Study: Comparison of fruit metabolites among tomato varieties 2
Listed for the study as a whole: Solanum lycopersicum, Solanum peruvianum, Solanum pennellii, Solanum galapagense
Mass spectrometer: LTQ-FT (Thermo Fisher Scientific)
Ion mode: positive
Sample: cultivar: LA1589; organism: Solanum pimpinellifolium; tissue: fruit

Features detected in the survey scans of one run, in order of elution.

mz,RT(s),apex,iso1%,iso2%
888.255,1263,3.7e4,-,-
839.339,1265,3.0e4,-,-
346.129,1266,3.1e4,-,-
610.215,1268,1.2e4,-,-
476.192,1272,9.0e4,-,-
490.223,1272,1.7e4,-,-
308.001,1272,1.3e4,-,-
142.098,1273,6.8e4,-,-
504.188,1273,4.1e4,-,-
810.899,1273,2.1e4,-,-
1327.558,1273,9.3e3,-,-
378.046,1273,7.2e3,-,-
1024.158,1275,6.6e4,159,-
1365.544,1275,6.5e4,-,-
523.781,1275,5.1e4,-,-
625.178,1275,4.6e4,-,-
891.499,1275,2.6e4,-,-
506.195,1275,2.1e4,-,-
252.087,1277,5.2e4,-,-
1327.625,1277,3.4e4,67,-
541.282,1277,1.2e4,-,-
1195.580,1279,3.7e4,43,-
675.336,1279,3.5e4,-,-
457.156,1279,3.5e4,-,-
839.338,1281,5.1e4,-,-
249.206,1281,3.0e4,-,-
239.212,1281,1.1e4,-,-
142.098,1283,7.9e4,-,-
427.197,1283,6.6e4,-,-
871.472,1283,4.3e4,-,-
1347.641,1283,3.0e4,-,-
664.313,1283,2.7e4,-,-
709.418,1283,2.3e4,-,-
265.144,1283,1.5e4,-,-
619.210,1283,1.5e4,-,-
207.159,1283,1.3e4,-,-
266.233,1285,3.1e4,-,-
236.114,1285,9.5e3,-,-
376.034,1287,5.1e4,-,-
873.488,1287,4.2e4,59,-
1329.576,1287,2.7e4,-,-
711.434,1287,2.1e4,-,-
380.028,1287,1.7e4,-,-
567.162,1289,5.6e4,-,-
435.130,1289,3.9e4,-,-
521.130,1289,2.2e4,-,-
1048.537,1289,2.0e4,-,-
1197.547,1289,2.0e4,-,-
595.298,1289,1.5e4,-,-
610.215,1289,1.2e4,-,-
142.098,1291,8.1e4,-,-
245.131,1291,3.4e4,-,-
592.385,1291,1.3e4,-,-
818.413,1291,1.3e4,-,-
235.184,1293,7.0e3,-,-
1101.700,1295,3.2e4,-,-
204.104,1295,2.5e4,-,-
415.160,1296,9.3e4,-,-
319.139,1296,3.2e4,-,-
143.118,1296,1.4e4,-,-
377.042,1298,5.5e4,-,-
371.207,1298,4.8e4,-,-
610.274,1300,2.1e4,-,-
841.315,1302,3.5e4,-,-
927.355,1302,2.9e4,-,-
581.177,1302,1.8e4,-,-
142.098,1303,7.7e4,-,-
379.039,1303,5.1e4,-,-
597.312,1303,4.7e4,-,-
475.218,1303,1.7e4,-,-
377.042,1305,5.1e4,-,-
236.184,1305,5.0e4,-,-
236.114,1307,1.2e4,-,-
142.098,1309,7.0e4,-,-
609.270,1309,5.4e4,-,-
416.353,1309,2.4e4,-,-
1010.155,1311,4.7e4,-,-
1346.537,1311,4.5e4,-,-
540.947,1311,4.3e4,-,-
1010.404,1311,3.5e4,-,-
316.115,1313,2.8e4,-,-
469.355,1313,2.1e4,-,-
142.098,1314,6.2e4,-,-
1032.542,1314,4.6e4,-,-
382.030,1314,1.4e4,-,-
610.213,1314,8.0e3,-,-
266.233,1316,3.1e4,-,-
465.270,1316,9.8e3,-,-
1103.704,1316,8.9e3,-,-
198.185,1317,1.7e4,-,-
537.116,1319,8.4e4,26,-
381.036,1319,1.8e4,-,-
411.114,1320,6.4e4,-,-
575.198,1320,5.2e4,-,-
395.134,1320,2.5e4,-,-
540.603,1320,9.8e3,-,-
810.437,1320,8.9e3,-,-
636.412,1322,7.8e4,-,-
142.098,1322,6.9e4,-,-
300.123,1322,4.9e4,-,-
592.224,1322,4.0e4,-,-
171.077,1322,8.7e3,-,-
457.155,1324,1.8e4,-,-
198.186,1324,1.2e4,-,-
818.414,1324,1.2e4,-,-
612.209,1324,1.2e4,-,-
811.420,1326,6.7e4,-,-
839.337,1326,3.0e4,-,-
291.097,1326,3.0e4,-,-
224.186,1326,1.4e4,-,-
1118.727,1328,2.6e4,65,-
143.118,1328,1.3e4,-,-
199.030,1328,7.5e3,-,-
291.098,1329,3.6e4,-,-
532.183,1329,3.4e4,-,-
266.233,1329,3.2e4,-,-
1102.704,1329,2.2e4,-,-
619.260,1329,1.1e4,-,-
380.038,1329,7.1e3,-,-
142.098,1331,7.1e4,-,-
540.613,1331,4.8e4,-,-
611.288,1331,2.1e4,-,-
469.348,1333,6.4e3,-,-
142.098,1335,7.8e4,-,-
578.396,1335,4.9e4,-,-
308.001,1335,1.1e4,-,-
377.043,1338,4.9e4,-,-
294.264,1338,1.1e4,-,-
273.076,1340,4.2e4,-,-
1043.410,1340,2.3e4,-,-
869.293,1342,2.6e4,-,-
970.704,1343,6.4e4,97,-
236.184,1343,3.3e4,-,-
436.139,1343,3.3e4,-,-
852.387,1345,9.3e4,-,-
852.586,1345,7.7e4,-,-
970.955,1345,7.3e4,59,-
1065.235,1345,7.3e4,-,-
776.963,1345,7.2e4,-,-
777.365,1345,7.0e4,-,-
852.187,1345,6.9e4,-,-
776.763,1345,6.9e4,-,-
777.164,1345,5.9e4,-,-
852.786,1345,4.8e4,-,-
863.994,1345,4.4e4,-,-
776.563,1345,3.3e4,69,-
1065.734,1345,3.1e4,-,-
142.098,1347,8.4e4,-,-
956.197,1347,7.1e4,-,-
834.187,1349,6.5e4,-,-
928.426,1349,6.3e4,-,-
928.926,1349,2.4e4,-,-
765.729,1349,2.0e4,-,-
742.740,1351,6.8e4,-,-
142.098,1351,1.1e4,-,-
447.130,1354,5.3e4,-,-
379.040,1354,5.2e4,-,-
820.373,1354,5.1e4,-,-
819.972,1354,5.0e4,-,-
820.572,1354,3.7e4,-,-
1010.460,1356,5.5e4,106,-
808.968,1357,9.0e4,-,-
809.169,1357,8.2e4,-,-
1010.710,1357,6.7e4,-,-
1010.209,1357,2.6e4,-,-
239.212,1357,1.5e4,-,-
195.088,1357,1.1e4,-,-
488.207,1359,5.5e4,-,-
808.367,1359,4.5e4,-,-
273.076,1359,4.2e4,-,-
465.133,1359,2.8e4,-,-
381.036,1359,1.8e4,-,-
961.375,1361,7.3e4,48,-
617.318,1361,3.3e4,-,-
266.233,1361,3.2e4,-,-
489.140,1363,5.2e4,-,-
591.266,1363,2.5e4,-,-
1118.728,1365,2.3e4,-,-
1139.657,1365,9.5e3,-,-
377.042,1367,5.5e4,-,-
236.184,1367,5.1e4,-,-
380.028,1367,1.6e4,-,-
610.214,1367,1.0e4,-,-
535.109,1369,7.0e4,-,-
1102.704,1369,2.3e4,-,-
609.270,1371,5.9e4,-,-
528.238,1371,2.9e4,-,-
845.215,1371,2.5e4,-,-
376.046,1371,9.0e3,-,-
610.296,1371,8.1e3,-,-
377.048,1371,6.5e3,-,-
469.355,1372,2.3e4,-,-
810.901,1372,1.9e4,-,-
308.001,1372,1.2e4,-,-
342.140,1372,8.0e3,-,-
513.198,1374,5.2e4,-,-
743.220,1374,4.7e4,-,-
457.218,1374,2.0e4,-,-
810.436,1374,1.0e4,-,-
509.157,1374,8.7e3,-,-
1124.684,1374,8.4e3,-,-
142.098,1375,6.9e4,-,-
509.166,1375,6.2e4,-,-
474.234,1375,4.5e4,-,-
559.276,1375,8.5e3,-,-
1495.807,1377,1.3e4,-,-
761.231,1379,6.0e4,41,-
540.613,1379,4.2e4,86,-
599.177,1379,3.6e4,-,-
811.921,1379,2.7e4,-,-
610.274,1379,2.3e4,-,-
309.998,1379,1.1e4,-,-
457.156,1380,2.9e4,-,-
1106.542,1380,2.7e4,-,-
650.392,1380,1.4e4,-,-
379.039,1382,6.3e4,-,-
236.184,1382,5.0e4,-,-
235.179,1382,4.1e4,-,-
1119.730,1382,1.5e4,-,-
382.030,1382,1.3e4,-,-
249.206,1384,3.6e4,-,-
810.398,1384,2.1e4,50,-
818.415,1384,1.4e4,-,-
195.088,1384,1.4e4,-,-
239.212,1386,1.5e4,-,-
198.186,1386,1.3e4,-,-
266.233,1387,3.0e4,-,-
1134.015,1389,7.3e4,-,-
377.044,1389,5.1e4,-,-
1092.794,1393,3.5e4,162,-
1456.574,1394,7.1e4,254,-
539.615,1394,5.6e4,-,-
359.741,1394,4.6e4,-,-
215.850,1394,3.1e4,-,-
1092.664,1396,5.8e4,189,-
269.812,1396,5.6e4,-,-
359.749,1396,5.4e4,-,-
1093.586,1396,5.0e4,103,-
1207.554,1396,5.0e4,-,-
359.747,1396,4.9e4,-,-
269.809,1396,4.7e4,-,-
1138.524,1396,4.4e4,-,-
380.027,1396,2.8e4,-,-
1093.366,1396,2.3e4,-,-
459.225,1398,6.8e4,-,-
969.409,1403,6.2e4,-,-
1192.312,1406,4.4e4,131,-
491.157,1406,3.8e4,-,-
1237.784,1406,2.6e4,-,-
1192.560,1407,4.9e4,105,-
1199.433,1409,5.8e4,72,-
521.100,1410,3.7e4,-,-
1058.287,1412,5.8e4,58,-
379.040,1412,3.8e4,-,-
538.158,1414,5.9e4,22,-
1129.410,1414,3.5e4,-,-
521.100,1414,2.8e4,-,-
1163.546,1414,2.3e4,-,-
1070.484,1414,1.7e4,-,-
143.118,1414,1.2e4,-,-
1163.795,1415,7.7e4,154,-
1163.995,1415,2.5e4,-,-
239.212,1417,1.8e4,-,-
1163.744,1417,1.1e4,-,-
343.168,1419,4.7e4,-,-
600.260,1419,4.0e4,-,-
679.262,1419,1.1e4,-,-
693.278,1420,4.7e4,-,-
266.233,1420,3.3e4,-,-
249.206,1420,2.9e4,-,-
685.307,1420,2.9e4,-,-
541.265,1420,2.4e4,-,-
1092.989,1420,1.6e4,95,-
810.434,1422,9.9e3,-,-
377.037,1422,7.0e3,-,-
142.098,1423,7.5e4,-,-
377.042,1425,6.5e4,10,-
743.371,1425,1.8e4,-,-
224.186,1425,1.5e4,-,-
610.213,1425,1.1e4,-,-
551.131,1426,6.0e4,28,-
380.028,1426,1.9e4,-,-
568.167,1426,1.3e4,-,-
610.296,1426,7.1e3,-,-
543.280,1428,1.6e4,-,-
811.902,1428,7.9e3,-,-
841.352,1429,4.1e4,45,-
586.280,1429,4.1e4,-,-
198.185,1431,1.8e4,-,-
142.098,1432,7.5e4,-,-
236.184,1432,4.6e4,-,-
522.125,1432,2.5e4,-,-
1041.253,1432,2.4e4,-,-
677.283,1434,7.8e4,41,-
266.233,1434,3.6e4,-,-
381.036,1434,2.4e4,-,-
195.088,1434,1.1e4,-,-
543.280,1436,3.3e4,-,-
810.899,1436,2.1e4,-,-
379.039,1438,5.9e4,-,-
652.406,1440,5.0e4,-,-
607.202,1440,3.9e4,-,-
469.354,1440,2.5e4,-,-
1127.243,1440,1.9e4,-,-
207.159,1440,1.4e4,-,-
823.267,1442,1.9e4,-,-
1127.494,1444,1.1e4,-,-
561.291,1446,3.8e4,-,-
249.206,1446,3.4e4,-,-
807.345,1446,2.3e4,-,-
1103.704,1446,1.2e4,-,-
143.118,1447,1.7e4,-,-
579.302,1449,1.3e4,-,-
294.264,1449,1.2e4,-,-
330.139,1449,5.5e3,-,-
142.098,1451,7.9e4,-,-
938.408,1453,2.8e4,49,-
701.208,1453,2.6e4,-,-
610.295,1454,6.8e3,-,-
324.207,1454,6.7e3,-,-
143.101,1456,8.8e3,-,-
391.284,1459,8.5e3,-,-
521.143,1459,7.3e3,-,-
1041.475,1461,1.9e4,-,-
522.124,1461,1.1e4,-,-
236.184,1463,5.8e4,-,-
143.118,1463,1.5e4,-,-
812.419,1463,1.1e4,-,-
377.041,1465,6.6e4,-,-
541.281,1465,2.1e4,-,-
607.202,1466,4.1e4,-,-
543.280,1466,2.8e4,-,-
198.185,1466,1.6e4,-,-
1124.679,1466,1.2e4,-,-
236.114,1466,1.1e4,-,-
810.935,1470,9.6e3,-,-
818.913,1472,1.4e4,-,-
609.270,1474,6.4e4,-,-
142.098,1474,6.2e4,-,-
379.039,1474,5.9e4,10,-
485.202,1474,4.1e4,-,-
266.233,1474,3.8e4,-,-
249.206,1476,2.5e4,-,-
810.898,1476,1.8e4,-,-
810.882,1476,1.2e4,-,-
1140.658,1476,8.9e3,-,-
235.175,1476,4.7e3,-,-
1195.612,1480,4.8e4,71,-
787.209,1482,6.8e4,54,-
611.287,1482,2.8e4,-,-
308.001,1482,1.4e4,-,-
142.098,1482,7.2e3,-,-
378.041,1484,2.2e4,-,-
198.185,1488,1.3e4,-,-
540.938,1488,7.3e3,-,-
657.244,1490,2.7e4,47,-
469.354,1490,2.6e4,-,-
579.170,1490,1.5e4,-,-
811.382,1490,7.9e3,-,-
142.098,1490,6.9e3,-,-
142.097,1491,6.9e4,-,-
266.233,1491,3.3e4,-,-
807.363,1493,9.8e3,-,-
224.185,1495,3.0e4,-,-
540.603,1495,9.9e3,-,-
377.036,1495,7.2e3,-,-
378.045,1497,8.4e3,-,-
207.159,1498,5.6e4,20,-
324.207,1498,9.6e3,-,-
810.433,1498,9.3e3,-,-
449.144,1500,8.7e4,-,-
252.217,1500,5.0e4,-,-
810.397,1500,2.3e4,-,-
245.115,1500,1.1e4,-,-
252.218,1504,4.3e4,-,-
229.141,1504,1.4e4,-,-
1120.730,1504,9.0e3,-,-
1101.661,1504,8.4e3,-,-
579.170,1505,1.5e4,-,-
266.233,1507,3.7e4,-,-
308.000,1507,1.4e4,-,-
376.023,1507,5.1e3,-,-
143.118,1509,1.5e4,-,-
609.299,1509,1.3e4,-,-
376.042,1511,2.7e4,-,-
198.185,1511,1.3e4,-,-
142.098,1513,7.8e4,-,-
249.206,1513,2.9e4,-,-
377.041,1517,5.9e4,-,-
239.212,1517,1.6e4,-,-
1495.792,1517,1.3e4,-,-
475.290,1518,1.8e4,-,-
810.935,1520,8.7e3,-,-
541.281,1522,2.3e4,-,-
377.041,1524,6.2e4,15,-
1118.722,1524,3.1e4,-,-
266.233,1524,2.6e4,-,-
610.294,1524,8.1e3,-,-
142.097,1526,7.8e4,-,-
207.159,1528,1.6e4,-,-
